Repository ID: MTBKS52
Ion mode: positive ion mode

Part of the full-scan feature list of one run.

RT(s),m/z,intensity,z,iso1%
800,531.371,6.1e0,-,-
800,141.956,2.3e1,-,-
800,142.996,1.6e1,-,-
800,137.966,1.2e1,-,-
801,447.257,2.6e1,-,-
801,100.959,8.1e0,-,-
801,109.973,3.0e0,-,-
802,100.011,2.0e1,-,-
802,270.100,1.5e1,-,-
802,169.984,6.1e0,-,-
802,113.965,3.0e1,-,-
802,290.615,1.0e1,-,-
802,313.906,7.1e0,-,-
803,165.988,1.5e1,-,-
803,166.985,5.1e0,-,-
803,113.521,4.1e0,-,-
803,391.295,4.1e0,-,-
803,109.521,3.0e0,-,-
804,158.962,3.2e1,-,-
804,128.955,1.4e1,-,-
804,124.964,5.1e0,-,-
804,149.972,4.1e0,-,-
804,610.635,4.1e0,-,-
805,140.997,4.2e1,-,-
805,141.960,3.2e1,-,-
805,101.511,1.1e1,-,-
805,202.997,8.1e0,-,-
805,163.989,4.1e0,-,-
806,101.504,1.2e1,-,-
806,241.889,2.4e1,-,-
806,108.964,7.1e0,-,-
807,100.012,2.7e1,-,-
807,113.018,2.7e1,-,-
807,284.912,1.7e1,-,-
807,115.967,2.4e1,-,-
807,158.007,6.1e0,-,-
808,140.954,9.7e0,-,-
808,790.582,6.7e0,-,-
808,142.990,1.3e1,-,-
808,509.277,6.1e0,-,-
809,245.885,1.7e1,-,-
809,101.011,1.0e1,-,-
809,291.891,6.1e0,-,-
810,158.960,2.7e1,-,-
810,270.099,1.2e1,-,-
810,124.961,7.1e0,-,-
810,158.011,7.1e0,-,-
810,140.472,3.0e0,-,-
811,183.962,8.1e0,-,-
812,154.967,1.3e1,-,-
812,100.962,8.1e0,-,-
813,243.889,4.2e1,-,-
813,482.409,8.1e0,-,-
813,125.967,7.7e0,-,-
813,102.093,4.1e0,-,-
813,140.958,1.3e1,-,-
814,115.967,2.9e1,-,-
814,195.995,9.1e0,-,-
814,112.518,3.2e1,-,-
814,541.196,7.1e0,-,-
815,186.983,3.2e1,-,-
815,223.989,2.7e1,-,-
815,354.921,5.1e0,-,-
815,153.994,4.1e0,-,-
815,165.991,2.1e1,-,-
815,101.511,1.1e1,-,-
816,114.078,4.1e0,-,-
816,140.468,4.1e0,-,-
817,178.991,8.1e0,-,-
817,241.889,2.3e1,-,-
818,100.011,1.9e1,-,-
818,142.993,1.3e1,-,-
818,154.975,1.6e1,-,-
818,337.279,1.1e1,-,-
818,182.190,4.1e0,-,-
819,183.960,1.0e1,-,-
819,101.969,7.5e0,-,-
819,101.014,1.3e1,-,-
820,312.259,1.1e1,-,-
820,242.892,6.7e0,-,-
820,110.020,2.5e1,-,-
821,182.964,3.1e1,-,-
821,114.018,1.2e1,-,-
821,185.996,5.9e0,-,-
821,702.515,4.1e0,-,-
821,790.586,1.1e1,-,-
822,465.268,2.8e1,-,-
822,145.960,2.6e1,-,-
822,245.887,1.9e1,-,-
822,125.961,7.0e0,-,-
823,100.958,8.1e0,-,-
823,158.958,2.1e1,-,-
824,102.126,9.1e0,-,-
824,112.967,1.1e1,-,-
825,223.992,2.4e1,-,-
825,110.522,9.1e0,-,-
826,113.015,3.1e1,-,-
826,178.994,9.1e0,-,-
826,182.968,4.3e1,-,-
826,290.611,6.1e0,-,-
826,110.975,5.1e0,-,-
827,145.957,3.1e1,-,-
827,165.991,1.3e1,-,-
827,113.966,2.2e1,-,-
827,144.986,1.3e1,-,-
828,142.989,2.3e1,-,-
828,101.507,1.8e1,-,-
828,167.978,8.1e0,-,-
828,113.515,7.1e0,-,-
828,447.258,1.2e1,-,-
829,101.073,1.7e1,-,-
829,154.965,1.3e1,-,-
829,101.010,1.2e1,-,-
829,614.468,7.1e0,-,-
829,524.357,6.1e0,-,-
830,182.961,3.6e1,-,-
830,223.992,2.8e1,-,-
830,114.018,1.3e1,-,-
830,100.013,2.2e1,-,-
830,746.560,1.6e1,-,-
830,438.380,1.0e1,-,-
830,539.195,8.1e0,-,-
830,130.969,7.4e0,-,-
832,112.519,3.6e1,-,-
832,158.965,2.4e1,-,-
832,526.439,1.4e1,-,-
832,707.490,1.1e1,-,-
833,443.333,9.1e0,-,-
833,100.958,1.0e1,-,-
833,137.970,9.1e0,-,-
833,108.024,5.1e0,-,-
834,117.961,1.4e1,-,-
834,101.013,1.2e1,-,-
835,144.984,1.8e1,-,-
836,147.947,6.8e0,-,-
836,112.968,1.1e1,-,-
836,128.955,9.3e0,-,-
837,115.967,2.6e1,-,-
838,142.990,1.8e1,-,-
838,138.982,1.3e1,-,-
838,790.580,1.2e1,-,-
838,179.002,8.1e0,-,-
838,100.955,5.1e0,-,-
839,154.973,1.9e1,-,-
839,147.952,4.1e0,-,-
840,111.969,6.1e0,-,-
840,140.995,4.2e1,-,-
840,115.964,3.1e1,-,-
840,158.976,1.4e1,-,-
840,790.594,1.0e1,-,-
842,141.961,3.0e1,-,-
843,570.466,1.5e1,-,-
843,146.984,8.1e0,-,-
843,128.952,7.4e0,-,-
843,183.964,7.1e0,-,-
843,241.885,2.4e1,-,-
843,156.995,1.7e1,-,-
843,114.021,6.1e0,-,-
843,158.001,6.1e0,-,-
844,223.989,2.9e1,-,-
844,101.508,1.3e1,-,-
844,282.909,8.1e0,-,-
844,618.581,6.1e0,-,-
845,141.988,3.1e1,-,-
845,149.023,8.1e0,-,-
845,103.957,4.1e0,-,-
846,158.960,2.3e1,-,-
846,487.356,1.5e1,-,-
847,102.129,9.1e0,-,-
847,564.553,5.5e0,-,-
847,284.918,2.4e1,-,-
848,539.205,2.7e1,-,-
848,110.956,9.1e0,-,-
848,180.972,4.1e0,-,-
848,223.993,2.7e1,-,-
848,142.993,1.9e1,-,-
848,153.961,6.6e0,-,-
849,141.985,4.0e1,-,-
849,270.098,2.1e1,-,-
849,158.968,2.2e1,-,-
849,113.966,1.5e1,-,-
849,378.340,8.1e0,-,-
850,101.011,1.2e1,-,-
850,114.977,5.1e0,-,-
850,138.973,1.3e1,-,-
850,113.521,5.1e0,-,-
851,157.001,7.3e0,-,-
851,487.371,1.4e1,-,-
852,182.966,3.7e1,-,-
852,117.962,1.2e1,-,-
853,158.982,8.1e0,-,-
853,702.548,8.1e0,-,-
854,483.271,1.1e1,-,-
854,360.821,4.1e0,-,-
854,505.262,2.2e1,-,-
854,688.676,4.1e0,-,-
855,539.189,2.6e1,-,-
855,111.974,4.7e0,-,-
856,115.966,2.3e1,-,-
856,575.417,1.4e1,-,-
